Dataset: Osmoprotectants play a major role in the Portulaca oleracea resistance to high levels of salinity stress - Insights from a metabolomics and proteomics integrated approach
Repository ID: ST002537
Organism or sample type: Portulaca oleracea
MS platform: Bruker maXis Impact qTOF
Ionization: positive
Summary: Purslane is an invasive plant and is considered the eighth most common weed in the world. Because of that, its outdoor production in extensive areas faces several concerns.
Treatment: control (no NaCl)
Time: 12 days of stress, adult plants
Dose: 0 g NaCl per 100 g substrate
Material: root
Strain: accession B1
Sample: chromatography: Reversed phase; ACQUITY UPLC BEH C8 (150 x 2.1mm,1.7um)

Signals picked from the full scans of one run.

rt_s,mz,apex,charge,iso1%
5,413.3,2.5e4,1,24
5,199.1,1.7e4,1,10
5,469.3,1.3e4,1,36
5,368.4,1.3e4,1,26
5,284.3,9.0e3,1,26
5,329.2,8.6e3,1,22
5,941.3,8.0e3,-,-
5,550.6,7.4e3,1,45
5,441.3,7.2e3,-,-
5,689.2,5.6e3,-,-
5,522.6,5.6e3,1,48
5,217.1,4.5e3,-,-
5,840.8,4.1e3,-,-
5,339.3,3.8e3,-,-
5,325.2,3.2e3,-,-
5,591.5,3.1e3,-,-
5,691.2,3.1e3,-,-
5,537.3,2.8e3,-,-
5,355.3,2.8e3,-,-
5,581.4,2.4e3,-,-
5,365.3,2.4e3,-,-
5,267.2,2.4e3,-,-
5,159.0,1.1e5,-,-
5,301.1,4.8e4,1,17
5,360.3,7.4e3,1,24
5,140.1,7.4e3,-,-
5,771.4,7.1e3,-,-
5,315.2,6.9e3,-,-
5,353.3,6.8e3,-,-
5,242.9,5.4e3,-,-
5,690.2,4.2e3,-,-
5,261.1,4.2e3,-,-
5,178.1,3.9e3,-,-
5,493.3,2.6e3,-,-
5,763.2,2.4e3,-,-
5,340.4,2.4e3,-,-
5,443.3,2.4e3,-,-
5,563.5,2.4e3,-,-
5,702.9,9.6e4,1,12
5,839.3,9.8e3,1,16
5,975.5,2.6e3,-,-
5,173.1,2.5e3,-,-
6,227.0,8.9e5,1,3
6,430.9,2.5e5,1,6
6,362.9,2.4e5,1,5
6,91.0,1.1e5,1,2
6,566.9,1.0e5,1,9
6,498.9,1.0e5,1,7
6,770.9,8.4e4,1,13
6,838.8,8.0e4,1,14
6,294.9,4.4e4,1,5
6,804.8,3.3e4,1,15
6,872.8,3.2e4,1,16
6,997.8,5.2e3,1,28
6,668.9,5.0e3,-,-
6,975.1,4.9e3,-,-
6,884.2,4.1e3,-,-
6,703.4,3.8e3,-,-
6,907.2,3.1e3,-,-
6,952.8,2.6e3,-,-
6,861.5,2.6e3,-,-
6,634.9,7.8e4,1,12
6,906.8,5.9e4,1,14
6,974.8,4.6e4,1,15
6,940.8,2.9e4,1,17
6,736.9,2.1e4,1,12
6,907.3,1.0e4,-,-
6,873.3,9.1e3,1,17
6,952.1,8.8e3,-,-
6,975.3,8.3e3,-,-
6,929.5,7.2e3,-,-
6,997.5,7.1e3,-,-
6,737.4,5.2e3,-,-
6,929.8,4.5e3,1,34
6,952.5,4.3e3,1,39
6,930.2,2.5e3,-,-
6,805.3,8.2e3,-,-
6,998.1,2.7e3,-,-
7,157.1,2.7e4,1,8
7,288.9,2.5e3,-,-
7,81.0,1.4e4,-,-
7,197.0,3.1e3,-,-
17,118.1,5.9e3,-,-
21,84.1,3.8e3,-,-
41,220.0,2.4e3,-,-
41,142.0,4.8e3,-,-
41,160.0,3.6e3,-,-
41,177.0,2.7e3,-,-
41,203.0,2.3e3,-,-
42,88.0,8.6e3,-,-
43,97.0,9.3e3,-,-
43,165.1,8.3e3,-,-
43,148.0,4.5e3,-,-
43,149.0,3.0e3,-,-
43,203.0,2.9e3,-,-
43,243.0,4.4e3,-,-
43,83.0,2.4e3,-,-
44,110.0,1.2e4,-,-
44,260.0,5.7e3,-,-
44,81.0,3.2e3,-,-
44,127.0,9.7e4,-,-
44,79.5,3.8e4,-,-
44,189.1,2.2e4,1,12
44,91.0,2.0e4,-,-
44,128.0,1.8e4,-,-
44,259.0,1.8e4,-,-
44,165.1,1.5e4,1,21
44,205.1,1.3e4,-,-
44,170.1,1.2e4,-,-
44,207.1,1.1e4,1,22
44,188.1,9.5e3,-,-
44,100.1,9.2e3,-,-
44,262.0,4.8e3,-,-
44,201.0,4.7e3,-,-
44,158.0,4.3e3,-,-
44,79.0,4.3e3,-,-
44,135.1,3.4e3,-,-
44,109.1,3.0e3,-,-
44,183.0,2.7e3,-,-
44,299.0,2.4e3,-,-
44,242.0,2.4e3,-,-
44,145.0,1.3e5,1,16
44,147.1,5.6e4,1,15
44,187.1,3.8e4,-,-
44,88.0,3.5e4,1,9
44,88.5,3.0e4,-,-
44,185.1,2.5e4,1,22
44,99.6,2.2e4,-,-
44,97.0,1.9e4,-,-
44,129.0,1.6e4,1,17
44,261.0,1.4e4,-,-
44,108.1,1.4e4,-,-
44,105.0,1.1e4,-,-
44,89.0,1.1e4,-,-
44,99.0,8.3e3,-,-
44,82.5,8.3e3,-,-
44,141.0,8.0e3,-,-
44,80.5,7.9e3,-,-
44,203.1,6.0e3,-,-
44,91.5,5.9e3,-,-
44,219.0,5.6e3,-,-
44,168.1,5.6e3,-,-
44,108.6,5.4e3,-,-
44,89.5,5.3e3,-,-
44,82.0,4.9e3,-,-
44,263.0,4.7e3,-,-
44,100.0,4.3e3,-,-
44,92.0,4.3e3,-,-
44,98.0,4.1e3,-,-
44,176.0,3.9e3,-,-
44,206.1,3.4e3,-,-
44,171.1,3.0e3,-,-
44,640.9,2.9e3,1,51
44,105.0,2.6e3,-,-
45,129.0,2.7e4,1,18
45,163.0,2.2e4,1,16
45,87.0,1.9e4,-,-
45,80.0,1.5e4,-,-
45,117.0,7.3e3,-,-
45,241.0,6.7e3,-,-
45,100.6,4.9e3,-,-
45,111.0,2.6e3,-,-
45,159.0,6.0e3,-,-
45,97.5,4.2e3,-,-
45,112.0,2.8e3,-,-
45,83.0,2.6e3,-,-
49,276.9,4.3e3,-,-
49,274.9,1.4e4,-,-
49,206.9,6.5e3,-,-
49,442.8,4.8e3,-,-
49,258.9,4.3e3,-,-
49,510.8,4.1e3,-,-
49,426.8,3.9e3,-,-
49,358.8,3.0e3,-,-
49,494.8,2.9e3,-,-
49,410.8,2.5e3,-,-
50,290.8,1.8e4,-,-
50,122.9,1.2e4,-,-
50,292.8,6.0e3,-,-
50,526.8,4.1e3,-,-
50,208.9,2.7e3,-,-
50,190.9,2.5e3,-,-
50,124.9,2.5e3,-,-
50,156.0,3.7e3,-,-
53,179.0,3.7e3,-,-
54,219.0,4.9e3,-,-
54,203.1,4.5e3,-,-
55,181.1,4.6e3,-,-
55,104.1,3.9e4,1,7
55,134.0,3.4e3,-,-
55,184.1,4.0e3,-,-
56,147.1,6.9e3,-,-
56,130.0,1.3e4,-,-
56,335.1,6.9e3,-,-
56,84.0,2.9e3,-,-
57,99.0,2.6e4,-,-
57,305.1,3.4e3,-,-
57,261.0,2.7e3,-,-
57,141.1,2.6e3,-,-
58,258.1,3.9e3,-,-
59,148.1,7.7e3,-,-
60,198.1,8.2e3,-,-
60,180.1,3.7e3,-,-
60,324.0,2.6e3,-,-
60,220.0,2.5e3,-,-
60,84.1,3.6e3,-,-
60,195.1,2.6e3,-,-
61,163.1,7.5e3,-,-
61,145.0,6.9e3,-,-
61,127.0,3.7e3,-,-
61,85.0,2.9e3,-,-
66,224.1,6.7e3,-,-
66,360.2,2.5e3,-,-
66,152.1,2.4e3,-,-
67,116.1,3.3e3,-,-
68,224.1,6.6e3,-,-
68,138.1,5.8e3,-,-
68,189.0,2.8e3,-,-
69,251.1,4.5e3,-,-
69,286.1,3.5e3,-,-
70,93.1,2.4e3,-,-
70,255.1,3.4e3,-,-
71,180.1,4.1e3,-,-
71,163.1,4.9e4,1,8
71,145.0,2.8e4,1,10
71,127.0,2.0e4,1,8
71,85.0,7.4e3,-,-
71,343.1,6.0e3,-,-
71,259.1,4.0e3,-,-
72,360.1,3.2e4,1,16
72,325.1,2.7e4,1,14
72,702.3,1.3e4,1,29
72,97.0,5.7e3,-,-
72,738.2,4.4e3,1,39
72,198.1,3.7e3,-,-
72,109.0,2.5e3,-,-
72,289.1,8.8e3,1,16
72,685.2,2.3e3,-,-
72,307.1,3.1e3,-,-
73,396.0,4.1e3,-,-
73,224.1,1.2e4,1,18
74,365.1,5.8e3,-,-
86,278.0,2.8e3,-,-
87,322.0,2.5e3,-,-
102,343.1,2.8e3,-,-
153,438.0,2.5e3,-,-
154,215.0,6.8e3,-,-
154,129.0,3.1e3,-,-
155,175.0,5.3e3,-,-
155,210.1,3.3e3,-,-
155,147.0,2.5e3,-,-
155,193.0,2.9e3,-,-
166,227.0,4.4e3,-,-
166,222.1,6.5e3,-,-
167,187.0,4.4e3,-,-
193,121.1,5.7e3,-,-
209,180.1,6.8e3,-,-
217,86.1,2.7e3,-,-
237,103.1,2.4e3,-,-
261,152.1,2.5e3,-,-
285,224.1,3.0e4,1,20
292,102.1,2.7e3,-,-
315,121.1,5.6e3,-,-
318,268.1,3.4e3,-,-
323,194.1,8.5e3,-,-
329,344.1,3.7e3,-,-
355,120.1,3.0e3,-,-
358,151.1,3.8e3,-,-
365,164.1,1.5e5,1,10
365,186.1,1.0e4,-,-
365,349.1,2.9e3,-,-
365,180.1,1.2e4,-,-
365,136.1,8.2e3,-,-
377,316.1,4.8e3,-,-
381,195.1,3.5e3,-,-
384,482.2,3.2e3,-,-
389,180.1,3.6e3,-,-
389,370.0,3.4e3,-,-
390,330.2,4.5e3,-,-
392,355.1,3.6e3,-,-
392,317.1,3.1e3,-,-
392,334.1,3.0e4,1,20
392,655.2,3.6e3,-,-
393,155.1,9.0e3,-,-
393,137.1,6.6e3,-,-
393,339.1,8.6e3,1,22
393,263.1,2.7e3,-,-
393,281.1,2.7e3,-,-
393,686.2,2.6e3,-,-
396,252.2,2.6e3,-,-
403,300.1,1.6e4,1,20
408,482.2,4.3e3,-,-
408,239.1,3.8e3,-,-
409,474.2,2.6e3,-,-
416,205.1,4.2e3,-,-
416,188.1,1.5e4,1,14
422,286.1,4.1e4,1,17
422,272.1,5.8e3,-,-
428,600.2,3.5e3,1,37
430,283.2,5.3e3,-,-
430,195.1,2.4e3,-,-
431,195.1,2.5e3,-,-
445,431.1,2.4e3,-,-
445,270.1,3.8e3,-,-
445,409.1,4.2e3,-,-
447,327.2,3.3e3,-,-
450,213.1,2.8e3,-,-
452,350.1,2.2e5,1,15
452,699.2,1.8e4,1,39
452,192.0,1.3e4,-,-
452,388.1,4.7e3,-,-
452,721.2,2.8e3,-,-
453,160.0,1.6e4,1,9
453,174.1,1.5e4,1,12
453,333.1,8.1e3,1,20
453,106.1,2.1e4,1,8
453,191.1,8.7e3,-,-
453,372.1,6.8e3,-,-
453,305.1,2.4e3,-,-
456,318.1,9.2e3,1,22
470,149.0,6.6e3,-,-
497,382.1,5.4e3,-,-
500,391.1,2.4e3,-,-
500,195.1,3.5e3,-,-
502,251.1,2.6e3,-,-
502,223.1,3.6e3,-,-
502,268.1,2.7e3,-,-
518,252.1,3.4e3,-,-
519,206.1,3.9e3,-,-
527,267.1,3.3e3,-,-
532,563.2,2.7e3,-,-
534,219.1,7.4e3,-,-
535,237.1,6.5e3,-,-
541,103.1,2.3e3,-,-
671,418.2,6.2e3,1,24
676,84.1,9.2e3,-,-
682,173.2,3.3e3,-,-
696,226.2,1.4e4,1,22
739,186.0,2.7e3,-,-
741,194.1,2.6e3,-,-
754,343.3,2.8e3,-,-
754,228.2,6.9e3,-,-
754,211.2,2.8e3,-,-
755,175.1,2.6e3,-,-
755,250.2,2.9e3,-,-
756,193.2,3.6e3,-,-
766,158.2,4.0e3,-,-
769,102.1,3.6e3,-,-
774,254.2,2.5e3,-,-
777,256.3,3.1e3,-,-
779,142.0,3.1e3,-,-
781,114.0,2.7e3,-,-
782,98.5,4.7e3,-,-
786,318.3,3.6e3,-,-
789,87.0,1.1e4,-,-
790,96.0,5.7e3,-,-
794,193.0,1.6e4,-,-
794,345.1,2.6e3,-,-
795,211.0,9.1e3,-,-
804,118.1,9.9e3,-,-
814,304.3,2.3e3,-,-
816,211.0,6.9e3,-,-
817,193.0,1.3e4,-,-
817,323.1,2.5e3,-,-
818,256.3,2.9e3,-,-
819,118.1,1.1e4,-,-
822,256.3,2.5e3,-,-
827,118.1,1.1e4,-,-
827,288.3,4.5e3,-,-
833,451.2,3.9e3,-,-
835,118.1,9.2e3,-,-
837,118.1,9.5e3,-,-
837,256.9,2.4e3,-,-
841,118.1,1.0e4,-,-
841,167.1,3.4e3,-,-
842,118.1,9.8e3,-,-
846,233.9,2.4e3,-,-
850,118.1,1.0e4,-,-
851,538.0,4.4e3,-,-
851,396.1,4.9e3,1,26
852,479.1,4.2e3,1,43
852,307.1,3.8e3,-,-
852,284.3,1.4e4,-,-
852,461.1,4.3e3,-,-
852,719.2,3.9e3,-,-
852,118.1,1.1e4,-,-
852,240.1,3.7e3,-,-
852,456.1,3.2e3,-,-
852,721.2,2.5e3,-,-
853,305.1,1.6e5,1,18
853,323.1,3.6e4,1,18
853,345.1,5.1e3,1,33
853,376.1,3.4e3,-,-
853,361.1,2.8e3,-,-
853,394.1,1.0e4,-,-
853,285.3,3.4e3,-,-
853,193.0,3.4e3,-,-
854,438.1,2.6e3,-,-
855,354.3,5.1e3,1,32
855,359.2,3.3e3,-,-
